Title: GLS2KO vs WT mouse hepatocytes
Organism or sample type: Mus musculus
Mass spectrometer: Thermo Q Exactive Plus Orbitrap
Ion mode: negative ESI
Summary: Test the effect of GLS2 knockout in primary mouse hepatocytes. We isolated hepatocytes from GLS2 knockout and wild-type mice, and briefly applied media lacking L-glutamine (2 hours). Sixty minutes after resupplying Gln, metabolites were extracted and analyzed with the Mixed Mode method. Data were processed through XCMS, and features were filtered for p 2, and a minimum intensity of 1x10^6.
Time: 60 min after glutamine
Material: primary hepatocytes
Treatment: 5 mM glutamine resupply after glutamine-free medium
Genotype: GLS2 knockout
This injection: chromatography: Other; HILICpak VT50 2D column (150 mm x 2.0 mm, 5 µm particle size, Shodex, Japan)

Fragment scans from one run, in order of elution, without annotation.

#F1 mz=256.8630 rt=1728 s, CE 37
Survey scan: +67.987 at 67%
(126.9051 999)

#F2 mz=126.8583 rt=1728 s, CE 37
(126.9051 999)
(127.0498 9)

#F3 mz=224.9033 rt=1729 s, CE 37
(126.9051 999)

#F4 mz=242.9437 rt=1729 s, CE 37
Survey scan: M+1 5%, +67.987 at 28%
(118.9665 178)
(146.9614 598)
(174.9563 999)

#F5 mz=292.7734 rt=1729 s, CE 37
(126.9052 999)
(292.7735 251)

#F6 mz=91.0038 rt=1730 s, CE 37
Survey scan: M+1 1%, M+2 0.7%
(56.0997 668)
(60.1232 731)
(72.3550 999)

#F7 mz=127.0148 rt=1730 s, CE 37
(126.9050 999)

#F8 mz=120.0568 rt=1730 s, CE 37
(62.0760 80)
(68.0506 98)
(75.9428 85)
(86.0235 96)
(104.0163 90)
(120.0568 999)

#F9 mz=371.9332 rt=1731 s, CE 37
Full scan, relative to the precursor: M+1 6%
(126.9051 999)

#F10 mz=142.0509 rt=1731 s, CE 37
(60.4601 951)
(77.2517 996)
(114.9369 999)

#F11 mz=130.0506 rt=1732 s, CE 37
(65.9604 854)
(109.6447 999)

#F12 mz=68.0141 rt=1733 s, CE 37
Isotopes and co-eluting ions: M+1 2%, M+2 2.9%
(50.0033 920)
(68.0141 999)

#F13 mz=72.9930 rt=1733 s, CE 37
(72.9930 999)
(73.4762 531)

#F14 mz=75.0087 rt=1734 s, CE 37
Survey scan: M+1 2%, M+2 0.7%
(72.9932 68)
(75.0088 999)

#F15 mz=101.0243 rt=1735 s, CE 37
(84.9511 999)

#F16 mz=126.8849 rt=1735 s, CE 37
(126.9050 999)

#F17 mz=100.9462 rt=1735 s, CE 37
(84.9512 44)
(100.9461 999)

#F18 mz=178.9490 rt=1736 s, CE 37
(122.9591 533)
(150.9541 999)
(162.1632 81)

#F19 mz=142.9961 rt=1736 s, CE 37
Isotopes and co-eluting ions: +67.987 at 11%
(75.0088 999)
(116.0253 101)
(121.8563 85)
(127.1027 95)
(131.8896 107)
(132.1220 93)

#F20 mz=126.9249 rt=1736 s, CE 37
(126.9051 999)
(127.0481 6)

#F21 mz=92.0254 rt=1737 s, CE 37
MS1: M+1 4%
(65.0145 999)
(92.0255 234)

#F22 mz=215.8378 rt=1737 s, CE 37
(53.0127 62)
(56.0627 55)
(126.9051 339)
(215.8382 999)

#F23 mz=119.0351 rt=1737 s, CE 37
(72.9928 154)
(75.0090 197)
(119.0362 999)

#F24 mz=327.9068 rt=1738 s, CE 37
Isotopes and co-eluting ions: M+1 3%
(126.9051 999)

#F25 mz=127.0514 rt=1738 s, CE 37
(126.9051 999)
(127.0495 5)

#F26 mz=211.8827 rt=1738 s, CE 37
(126.9052 999)
(211.8824 80)

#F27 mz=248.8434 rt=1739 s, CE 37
(98.9491 999)
(126.9051 103)
(248.8435 156)

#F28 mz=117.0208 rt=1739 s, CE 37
(73.0295 781)
(90.0098 133)
(117.0208 999)

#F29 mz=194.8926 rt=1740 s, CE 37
(126.9051 999)

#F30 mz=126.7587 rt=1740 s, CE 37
(126.9051 999)
(127.0491 8)

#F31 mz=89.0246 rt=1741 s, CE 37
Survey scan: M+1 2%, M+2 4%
(58.8945 43)
(64.4860 46)
(73.5972 62)
(84.1356 49)
(89.0245 999)

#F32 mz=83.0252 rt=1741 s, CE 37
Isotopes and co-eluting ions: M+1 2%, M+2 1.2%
(56.4927 29)
(62.8039 29)
(71.6484 120)
(83.0251 999)

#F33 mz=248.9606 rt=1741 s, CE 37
(98.9490 999)
(126.9050 119)

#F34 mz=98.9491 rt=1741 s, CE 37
(82.9542 39)
(98.9491 999)

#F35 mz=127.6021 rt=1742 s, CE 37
(64.0810 930)
(79.0016 999)
(105.8817 872)

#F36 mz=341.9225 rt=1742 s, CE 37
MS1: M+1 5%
(126.9051 999)

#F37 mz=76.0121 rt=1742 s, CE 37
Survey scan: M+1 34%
(60.0069 133)
(76.0123 999)

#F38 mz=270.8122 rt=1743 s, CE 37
(126.9050 999)

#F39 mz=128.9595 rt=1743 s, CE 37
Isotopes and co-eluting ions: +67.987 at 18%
(50.9648 883)
(59.9298 934)
(78.0231 926)
(110.1210 999)

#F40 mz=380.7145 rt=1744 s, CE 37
(126.9051 999)
(380.7145 123)

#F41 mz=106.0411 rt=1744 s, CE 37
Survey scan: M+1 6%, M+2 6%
(65.0144 118)
(72.4553 114)
(98.3128 46)
(106.0411 999)

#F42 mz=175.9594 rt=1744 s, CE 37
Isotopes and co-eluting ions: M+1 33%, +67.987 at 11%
(102.0550 93)
(118.9663 167)
(119.9695 138)
(124.1046 67)
(146.9614 456)
(147.9649 999)
(175.9592 99)

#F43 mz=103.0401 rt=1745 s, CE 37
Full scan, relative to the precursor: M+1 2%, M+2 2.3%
(50.0556 63)
(58.4703 60)
(59.0136 999)
(59.3528 59)
(72.3720 156)

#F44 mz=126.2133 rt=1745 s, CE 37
(51.7184 186)
(53.2961 173)
(55.0299 208)
(57.5529 198)
(72.7152 256)
(126.2166 999)

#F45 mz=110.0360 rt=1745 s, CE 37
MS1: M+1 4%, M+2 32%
(52.4901 840)
(61.8192 999)
(64.8528 923)
(89.2395 865)

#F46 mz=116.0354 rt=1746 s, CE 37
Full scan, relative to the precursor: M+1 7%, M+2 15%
(70.0294 95)
(89.0145 999)
(98.0251 133)

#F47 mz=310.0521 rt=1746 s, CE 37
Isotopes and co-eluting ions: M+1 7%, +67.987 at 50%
(57.2882 521)
(78.2709 468)
(91.6064 651)
(102.0560 999)
(170.0435 733)
(211.1474 513)

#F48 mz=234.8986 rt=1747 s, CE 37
(85.0043 350)
(126.9050 999)
(149.0757 40)

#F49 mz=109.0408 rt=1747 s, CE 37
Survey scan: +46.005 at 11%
(62.0975 167)
(63.9446 186)
(67.0302 999)
(100.2882 185)
(109.0403 208)

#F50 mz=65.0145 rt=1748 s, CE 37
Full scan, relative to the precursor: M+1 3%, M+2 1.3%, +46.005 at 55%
(55.1051 13)
(65.0145 999)

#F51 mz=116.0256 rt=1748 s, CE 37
(55.2232 57)
(62.4848 50)
(89.0146 633)
(101.1727 45)
(101.5490 52)
(116.0257 999)

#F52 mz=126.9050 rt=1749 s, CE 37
(126.9052 999)

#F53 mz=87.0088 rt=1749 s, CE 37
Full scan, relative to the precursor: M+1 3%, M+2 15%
(52.0327 929)
(52.3215 999)

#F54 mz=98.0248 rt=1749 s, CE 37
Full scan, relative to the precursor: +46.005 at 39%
(67.2340 722)
(98.0249 999)

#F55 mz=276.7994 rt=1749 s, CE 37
(126.9051 999)
(276.7995 590)

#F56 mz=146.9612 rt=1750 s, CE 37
(50.2447 259)
(52.2035 214)
(72.4695 298)
(101.3670 233)
(118.9663 999)

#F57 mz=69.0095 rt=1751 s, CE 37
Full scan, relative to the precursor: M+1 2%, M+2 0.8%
(53.9494 39)
(69.0094 999)

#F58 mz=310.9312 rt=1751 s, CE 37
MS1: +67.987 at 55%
(76.8970 43)
(81.0665 44)
(146.9610 331)
(174.9562 999)
(248.9853 53)
(292.9941 46)

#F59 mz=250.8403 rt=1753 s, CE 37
(100.9462 999)
(126.9053 115)
(250.8404 211)

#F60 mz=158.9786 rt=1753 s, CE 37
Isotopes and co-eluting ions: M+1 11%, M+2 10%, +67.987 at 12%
(102.9885 462)
(105.1156 42)
(130.9836 999)

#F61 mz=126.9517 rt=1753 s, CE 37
(126.9051 999)

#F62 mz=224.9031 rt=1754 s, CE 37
(126.9051 999)

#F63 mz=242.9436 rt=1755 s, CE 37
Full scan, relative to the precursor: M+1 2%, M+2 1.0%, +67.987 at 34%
(118.9664 131)
(146.9614 374)
(174.9563 999)

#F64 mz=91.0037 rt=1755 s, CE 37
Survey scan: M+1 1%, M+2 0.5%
(55.1122 408)
(60.3644 400)
(71.3551 999)
(75.9811 447)
(80.8801 422)

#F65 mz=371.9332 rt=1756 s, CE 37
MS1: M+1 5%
(126.9051 999)

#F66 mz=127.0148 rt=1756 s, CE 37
(126.9051 999)
(127.0493 7)

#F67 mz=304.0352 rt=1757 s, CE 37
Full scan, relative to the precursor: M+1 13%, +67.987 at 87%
(54.8043 484)
(55.3229 467)
(62.6369 543)
(71.3351 483)
(71.6368 425)
(72.3617 999)
(141.9073 471)
(166.6068 464)
(200.4087 455)
(260.0461 575)

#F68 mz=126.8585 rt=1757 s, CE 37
(126.9051 999)
(127.0478 5)

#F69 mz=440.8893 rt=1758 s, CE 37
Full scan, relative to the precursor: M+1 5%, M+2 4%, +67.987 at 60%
(118.9661 93)
(126.9050 115)
(146.9615 703)
(174.9560 999)
(304.9143 700)

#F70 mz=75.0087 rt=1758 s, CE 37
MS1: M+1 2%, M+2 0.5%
(72.9931 79)
(75.0088 999)

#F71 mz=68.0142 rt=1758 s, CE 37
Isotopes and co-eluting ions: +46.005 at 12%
(50.0034 906)
(68.0142 999)

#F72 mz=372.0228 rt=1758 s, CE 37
(126.9052 999)

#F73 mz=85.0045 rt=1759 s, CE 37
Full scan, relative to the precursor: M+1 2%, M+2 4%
(57.9933 64)
(85.0044 999)

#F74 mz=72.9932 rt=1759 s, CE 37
(72.6935 474)
(72.9931 999)

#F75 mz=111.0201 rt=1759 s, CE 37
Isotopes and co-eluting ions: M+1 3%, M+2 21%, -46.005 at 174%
(54.0818 491)
(60.8701 450)
(70.5425 400)
(111.0200 999)

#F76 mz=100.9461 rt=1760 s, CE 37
(84.9510 38)
(100.9460 999)

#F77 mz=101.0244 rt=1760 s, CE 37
(84.9513 999)

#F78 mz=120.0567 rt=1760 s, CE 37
(54.6221 104)
(56.5492 99)
(63.4046 93)
(68.3575 103)
(71.6639 92)
(74.5766 95)
(103.8380 90)
(120.0568 999)

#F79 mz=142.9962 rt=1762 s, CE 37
(68.4665 92)
(68.8191 112)
(72.1080 180)
(72.8568 103)
(75.0088 999)

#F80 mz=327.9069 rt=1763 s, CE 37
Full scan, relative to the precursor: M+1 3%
(126.9051 999)

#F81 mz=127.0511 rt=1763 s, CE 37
(126.9051 999)
(127.0493 7)

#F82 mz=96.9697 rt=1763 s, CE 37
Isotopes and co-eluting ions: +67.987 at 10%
(72.9208 57)
(74.3095 61)
(74.6377 67)
(78.9591 999)

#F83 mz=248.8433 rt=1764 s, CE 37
(98.9491 999)
(126.9049 121)
(248.8437 174)

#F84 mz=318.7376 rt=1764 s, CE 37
(71.9892 34)
(126.9052 340)
(291.9680 15)
(318.7379 999)

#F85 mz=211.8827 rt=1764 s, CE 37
(126.9050 999)
(211.8831 101)

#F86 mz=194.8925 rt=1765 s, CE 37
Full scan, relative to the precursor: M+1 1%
(126.9050 999)
(194.8928 41)

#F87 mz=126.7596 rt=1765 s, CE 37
(126.9051 999)

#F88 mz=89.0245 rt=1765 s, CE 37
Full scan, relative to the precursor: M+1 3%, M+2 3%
(53.5079 42)
(55.1830 40)
(55.6371 37)
(64.4165 44)
(73.5974 48)
(87.0020 44)
(89.0243 999)

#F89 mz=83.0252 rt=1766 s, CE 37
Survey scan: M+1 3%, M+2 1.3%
(54.0292 28)
(58.4390 27)
(60.2852 24)
(63.8563 25)
(67.6812 24)
(68.7772 22)
(71.7970 23)
(72.3615 36)
(73.2075 29)
(83.0250 999)

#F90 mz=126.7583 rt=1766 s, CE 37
(126.9050 999)

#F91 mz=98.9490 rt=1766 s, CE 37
(82.9542 44)
(98.9491 999)
